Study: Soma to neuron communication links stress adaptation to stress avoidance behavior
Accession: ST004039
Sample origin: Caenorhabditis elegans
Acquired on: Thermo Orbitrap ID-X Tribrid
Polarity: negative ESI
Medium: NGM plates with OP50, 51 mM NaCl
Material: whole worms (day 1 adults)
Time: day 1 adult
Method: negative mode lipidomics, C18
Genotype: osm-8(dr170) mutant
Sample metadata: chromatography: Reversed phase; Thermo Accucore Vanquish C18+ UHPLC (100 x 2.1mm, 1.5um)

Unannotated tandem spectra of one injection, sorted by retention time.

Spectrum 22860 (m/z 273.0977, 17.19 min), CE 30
Mz: [59.0139, 143.0719, 169.0873, 213.0775, 251.0148, 273.0999]
intensity: [100, 43, 45, 88, 48, 81]

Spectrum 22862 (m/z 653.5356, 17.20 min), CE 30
Mz: [109.0960, 159.0840, 223.2084, 224.2095, 249.2225, 250.2258, 307.2999, 308.3055, 324.3271, 325.3223, 326.3178, 350.3434, 351.3461, 367.3394, 545.5492, 561.5400, 562.5560, 563.5682, 583.4456, 592.5627, 593.5709, 594.5749]
intensity: [2, 2, 6, 3, 5, 4, 5, 3, 5, 4, 2, 21, 17, 5, 4, 5, 5, 12, 2, 17, 100, 5]

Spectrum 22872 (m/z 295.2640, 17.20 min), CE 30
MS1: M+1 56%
Mz: [74.0845, 118.8403, 213.1522, 295.2646]
intensity: [15, 18, 14, 100]

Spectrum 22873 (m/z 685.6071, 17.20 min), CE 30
Mz: [101.9570, 241.2186, 253.2183, 254.2206, 310.3184, 339.3280, 340.3298, 356.3278, 381.3583, 382.3670, 383.3705, 394.3676, 395.3717, 472.1624, 577.5646, 589.5815, 593.5709, 607.5834, 623.5764, 624.5874, 625.5907, 626.5939]
intensity: [2, 2, 6, 4, 2, 3, 4, 2, 3, 8, 11, 4, 8, 2, 3, 3, 3, 2, 7, 17, 100, 6]

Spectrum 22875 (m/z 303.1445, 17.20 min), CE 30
Mz: [59.0139, 87.0086, 185.0815]
intensity: [100, 33, 19]

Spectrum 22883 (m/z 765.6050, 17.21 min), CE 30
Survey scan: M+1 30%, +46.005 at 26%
Mz: [121.9483, 141.0169, 142.0207, 143.0349, 323.1974, 623.5791, 705.5684]
intensity: [3, 100, 7, 3, 3, 5, 5]

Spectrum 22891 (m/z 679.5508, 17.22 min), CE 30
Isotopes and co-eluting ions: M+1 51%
Mz: [92.9253, 100.9338, 115.6714, 209.5165, 425.7376]
intensity: [75, 87, 72, 85, 100]

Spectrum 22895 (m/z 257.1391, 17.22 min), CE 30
Mz: [153.0922, 257.1392]
intensity: [81, 100]

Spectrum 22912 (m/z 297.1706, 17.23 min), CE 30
Mz: [296.2724, 297.0482, 297.2442, 297.2801]
intensity: [7, 13, 100, 19]

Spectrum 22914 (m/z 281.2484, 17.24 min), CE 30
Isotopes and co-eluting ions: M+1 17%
Mz: [281.1409, 281.1828, 281.2486, 281.3123, 281.3302]
intensity: [1, 1, 100, 1, 1]

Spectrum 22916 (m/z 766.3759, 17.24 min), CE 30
Mz: [118.1412, 141.0167, 142.0209, 143.0353, 143.0732, 168.0292, 181.9167, 368.8530, 395.7874, 586.4167, 748.4638]
intensity: [6, 100, 9, 24, 7, 5, 6, 7, 7, 6, 10]

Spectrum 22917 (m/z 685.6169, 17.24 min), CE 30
Mz: [253.2185, 254.2208, 381.3569, 382.3661, 383.3708, 394.3712, 395.3732, 505.7766, 577.5717, 589.5765, 593.5552, 607.5779, 623.5779, 624.5837, 625.5901, 626.5936]
intensity: [6, 5, 3, 6, 10, 7, 7, 3, 2, 5, 2, 4, 8, 15, 100, 7]

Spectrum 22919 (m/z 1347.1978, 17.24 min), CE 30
Mz: [462.7467, 622.5762, 663.5890, 681.4915, 681.6047, 682.6095, 723.6132, 724.6200, 1142.7391]
intensity: [2, 10, 15, 1, 52, 9, 100, 18, 2]

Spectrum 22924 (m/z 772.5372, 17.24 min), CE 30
Mz: [129.0518, 130.9938, 140.0122, 148.9524, 196.0387, 253.2172, 267.2320, 281.2487, 282.2514, 293.3200, 295.2628, 303.6760, 311.2954, 325.3130, 339.3265, 432.5300, 508.3400]
intensity: [2, 2, 6, 36, 3, 23, 13, 100, 4, 2, 11, 2, 32, 5, 7, 2, 3]

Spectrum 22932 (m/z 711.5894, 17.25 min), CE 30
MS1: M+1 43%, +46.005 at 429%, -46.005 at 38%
Mz: [87.0087, 88.0038, 89.0247, 354.1946]
intensity: [39, 100, 34, 12]

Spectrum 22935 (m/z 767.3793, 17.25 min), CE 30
Mz: [99.0455, 141.0178, 143.0354, 622.5757, 678.9822, 681.2748]
intensity: [42, 100, 75, 28, 32, 27]

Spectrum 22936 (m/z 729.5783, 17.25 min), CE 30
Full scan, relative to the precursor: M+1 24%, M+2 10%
Mz: [267.2336, 281.2485, 284.2669, 466.3272]
intensity: [13, 100, 8, 7]

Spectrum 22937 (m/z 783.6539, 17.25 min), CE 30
Mz: [97.0662, 100.9334, 101.9336, 133.0384, 152.8758, 158.9753, 159.0668, 159.9760, 160.9749, 222.8167, 278.1123]
intensity: [5, 100, 27, 2, 2, 67, 4, 18, 2, 2, 2]

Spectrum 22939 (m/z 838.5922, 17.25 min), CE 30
Mz: [155.9026, 187.1745, 215.0925, 272.7535, 295.2640, 489.3698, 694.9937, 756.5949]
intensity: [7, 7, 48, 7, 100, 7, 7, 37]

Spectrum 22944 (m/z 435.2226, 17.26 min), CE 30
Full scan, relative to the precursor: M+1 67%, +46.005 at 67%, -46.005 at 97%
Mz: [59.0137, 121.9829, 155.1968, 381.0643]
intensity: [100, 88, 81, 91]

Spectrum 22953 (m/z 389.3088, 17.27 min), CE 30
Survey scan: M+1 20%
Mz: [59.0138, 87.0089, 101.5413, 138.5732, 185.3994]
intensity: [100, 5, 3, 3, 3]

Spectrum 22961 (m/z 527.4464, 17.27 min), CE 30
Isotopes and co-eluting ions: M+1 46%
Mz: [55.9567, 69.1026, 209.8381, 228.8239, 527.4478]
intensity: [4, 3, 4, 4, 100]

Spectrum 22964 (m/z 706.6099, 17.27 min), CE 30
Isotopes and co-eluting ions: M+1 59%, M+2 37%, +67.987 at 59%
Mz: [83.0251, 113.9115, 158.9759, 356.9567]
intensity: [100, 19, 30, 21]

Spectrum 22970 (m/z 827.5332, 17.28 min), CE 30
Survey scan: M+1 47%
Mz: [100.9335, 121.0293, 144.9288, 158.9756, 175.0912, 281.2492, 295.2651, 296.2656, 745.5934]
intensity: [100, 13, 11, 43, 11, 21, 38, 18, 13]

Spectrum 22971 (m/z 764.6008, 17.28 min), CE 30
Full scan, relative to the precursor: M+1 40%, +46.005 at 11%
Mz: [100.9338, 141.0175, 143.0352, 299.0801]
intensity: [41, 100, 76, 36]

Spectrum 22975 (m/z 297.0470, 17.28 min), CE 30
Mz: [97.8712]
intensity: [100]

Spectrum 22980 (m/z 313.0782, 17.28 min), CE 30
Mz: [67.2775, 70.5051, 78.0608, 87.0081, 91.0223, 104.5289]
intensity: [25, 25, 29, 26, 100, 25]

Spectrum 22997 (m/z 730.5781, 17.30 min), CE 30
Mz: [100.9160, 100.9336, 267.2334, 281.2486, 281.2853, 282.2526, 448.3181, 466.3279, 654.6076, 730.5748]
intensity: [5, 6, 9, 100, 7, 18, 7, 9, 6, 21]

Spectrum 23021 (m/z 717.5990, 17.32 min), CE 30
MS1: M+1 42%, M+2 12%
Mz: [78.1331, 78.6701, 99.9294, 269.2487, 657.6158]
intensity: [37, 36, 34, 90, 100]

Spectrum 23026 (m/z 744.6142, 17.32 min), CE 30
Mz: [89.0242, 102.1045, 121.0295, 281.2494, 282.2536, 295.2643, 296.2676, 297.2732, 309.2819, 310.2852, 372.8660, 448.3201, 466.3318, 467.3339, 623.5804]
intensity: [4, 4, 11, 16, 16, 100, 84, 5, 4, 8, 4, 5, 6, 10, 7]

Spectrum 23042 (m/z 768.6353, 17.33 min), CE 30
Mz: [87.0086, 112.9855, 145.1258, 157.1647, 295.2637, 307.2643, 309.2787, 418.8948, 490.3274, 540.5381]
intensity: [11, 64, 8, 8, 82, 100, 46, 8, 9, 9]

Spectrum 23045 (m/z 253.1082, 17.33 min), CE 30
Mz: [64.0409, 86.9913, 205.2106, 209.1559]
intensity: [23, 25, 24, 100]

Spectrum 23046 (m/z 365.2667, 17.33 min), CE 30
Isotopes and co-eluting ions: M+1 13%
Mz: [59.0139, 71.9874, 283.2632, 361.8118, 365.2680]
intensity: [18, 12, 100, 14, 19]

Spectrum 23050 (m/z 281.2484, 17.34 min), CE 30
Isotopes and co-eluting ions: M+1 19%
Mz: [281.1406, 281.1826, 281.2486, 281.3305]
intensity: [1, 1, 100, 1]

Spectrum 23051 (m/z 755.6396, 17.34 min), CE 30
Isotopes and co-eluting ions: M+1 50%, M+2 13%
Mz: [126.3746, 198.5553, 291.1864, 295.2651]
intensity: [16, 19, 17, 100]

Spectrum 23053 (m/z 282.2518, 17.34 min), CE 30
Mz: [96.2137, 117.9813, 133.8064, 163.8721, 225.4090, 229.4451, 246.6240, 282.2525]
intensity: [8, 6, 8, 7, 7, 7, 7, 100]

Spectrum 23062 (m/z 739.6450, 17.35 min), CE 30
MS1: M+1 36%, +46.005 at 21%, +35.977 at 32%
Mz: [141.1180, 284.3897, 368.2848, 717.6306]
intensity: [84, 100, 83, 92]

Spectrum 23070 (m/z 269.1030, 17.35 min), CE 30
Mz: [56.9593, 59.0141, 74.9235, 99.1224, 105.9208, 107.0243]
intensity: [63, 100, 70, 64, 69, 86]

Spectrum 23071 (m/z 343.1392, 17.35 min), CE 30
Mz: [59.0140, 73.0294, 189.8208, 343.1348]
intensity: [100, 40, 37, 65]

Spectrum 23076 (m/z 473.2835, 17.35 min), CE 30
Mz: [56.0815, 59.0138, 132.9259, 310.8015, 473.2834]
intensity: [6, 33, 6, 7, 100]

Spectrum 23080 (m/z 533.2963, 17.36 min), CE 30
Mz: [59.3599, 70.8191, 102.4801]
intensity: [88, 100, 84]

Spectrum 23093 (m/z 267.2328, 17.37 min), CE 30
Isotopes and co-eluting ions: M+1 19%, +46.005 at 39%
Mz: [191.7460, 267.2331]
intensity: [7, 100]

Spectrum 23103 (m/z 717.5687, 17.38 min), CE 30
Mz: [185.0457, 203.8826, 255.2334, 269.2492, 492.6920, 600.3367]
intensity: [19, 18, 66, 100, 22, 21]

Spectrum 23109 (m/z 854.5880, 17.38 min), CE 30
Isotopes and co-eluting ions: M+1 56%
Mz: [114.1011, 177.9784, 196.0380, 267.2331, 295.2646, 297.2801, 325.3113, 522.3595, 772.5886]
intensity: [4, 4, 5, 100, 18, 7, 26, 5, 30]

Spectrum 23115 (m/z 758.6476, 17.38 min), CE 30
Mz: [102.0492, 281.2487, 295.2650, 480.6776, 539.1840, 598.1300]
intensity: [16, 100, 44, 17, 15, 16]

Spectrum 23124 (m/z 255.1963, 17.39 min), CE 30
Mz: [255.1226, 255.1974, 255.2325, 255.2591]
intensity: [1, 8, 100, 2]

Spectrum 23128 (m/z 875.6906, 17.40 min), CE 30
Mz: [119.0351, 168.0436, 551.5554, 633.6088, 634.6057, 635.6100, 712.9306, 801.6495, 815.6619]
intensity: [33, 35, 17, 22, 33, 19, 17, 37, 100]

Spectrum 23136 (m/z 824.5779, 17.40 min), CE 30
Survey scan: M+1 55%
Mz: [140.0126, 247.2308, 281.2480, 295.2202, 295.2279, 295.2641, 296.2663, 446.3051, 464.3152, 742.5768, 743.5778]
intensity: [2, 1, 3, 2, 1, 100, 7, 3, 9, 24, 4]

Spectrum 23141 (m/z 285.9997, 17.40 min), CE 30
Mz: [59.0138]
intensity: [100]

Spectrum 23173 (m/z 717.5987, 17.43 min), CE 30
Mz: [82.9812, 197.0867, 217.0343, 255.2337, 269.2491, 449.2408]
intensity: [42, 43, 44, 81, 100, 45]

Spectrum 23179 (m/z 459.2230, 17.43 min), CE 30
Mz: [59.0139, 143.9290, 230.0982]
intensity: [100, 43, 50]

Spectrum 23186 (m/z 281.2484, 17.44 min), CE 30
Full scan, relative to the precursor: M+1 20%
Mz: [237.1861, 281.2485]
intensity: [1, 100]

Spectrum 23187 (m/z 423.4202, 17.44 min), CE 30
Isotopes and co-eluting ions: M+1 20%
Mz: [60.2007, 61.9883, 83.3789, 135.0504, 140.6508, 423.4236]
intensity: [6, 11, 6, 6, 6, 100]

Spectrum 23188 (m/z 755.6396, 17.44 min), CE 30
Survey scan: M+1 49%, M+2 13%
Mz: [234.2114, 257.0828, 276.9477, 295.2673, 302.0008, 627.2064, 656.8064]
intensity: [61, 61, 54, 100, 79, 69, 56]

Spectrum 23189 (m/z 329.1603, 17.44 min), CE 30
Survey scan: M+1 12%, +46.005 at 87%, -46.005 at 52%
Mz: [59.0138, 87.0087, 143.0712, 202.9780, 281.2991, 329.1635]
intensity: [100, 45, 53, 30, 31, 80]

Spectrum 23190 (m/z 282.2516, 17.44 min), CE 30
Mz: [67.6713, 125.5365, 147.1681, 282.2517]
intensity: [7, 7, 6, 100]

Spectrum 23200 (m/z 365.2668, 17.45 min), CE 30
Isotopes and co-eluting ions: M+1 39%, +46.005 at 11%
Mz: [77.0837, 225.1514, 283.2651, 365.2682]
intensity: [14, 16, 100, 22]

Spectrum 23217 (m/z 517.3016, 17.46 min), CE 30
Mz: [58.2750, 59.0138, 61.9882, 69.3237, 70.1332, 78.5627, 87.0090, 103.5433, 143.2759, 174.5401, 186.5994, 329.6202]
intensity: [43, 100, 60, 40, 42, 51, 52, 39, 43, 50, 41, 47]

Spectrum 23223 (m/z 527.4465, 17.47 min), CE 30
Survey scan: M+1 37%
Mz: [59.0138, 61.9882, 94.9902, 458.3109, 527.4473]
intensity: [5, 6, 3, 3, 100]

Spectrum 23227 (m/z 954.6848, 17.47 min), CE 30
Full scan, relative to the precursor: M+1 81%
Mz: [126.6564, 141.0167, 144.7272, 180.9547, 276.5231, 308.6537, 410.6087, 436.4749]
intensity: [76, 100, 87, 96, 75, 86, 86, 77]

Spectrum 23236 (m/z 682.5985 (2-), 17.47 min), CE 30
Mz: [161.5104, 195.9714, 204.5523, 278.9197, 372.2854, 523.1918, 622.5742, 623.5828, 825.7706, 927.3160, 1044.0480]
intensity: [12, 12, 11, 12, 13, 12, 100, 30, 13, 11, 10]

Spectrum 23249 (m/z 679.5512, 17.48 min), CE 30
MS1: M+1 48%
Mz: [73.7779, 100.9337, 104.7375, 129.5138, 195.3903]
intensity: [70, 100, 83, 76, 77]

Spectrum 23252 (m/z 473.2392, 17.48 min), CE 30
Mz: [59.0139, 60.0645, 87.0086, 99.9078, 166.0950, 352.9198, 356.6914]
intensity: [100, 37, 48, 33, 35, 39, 39]
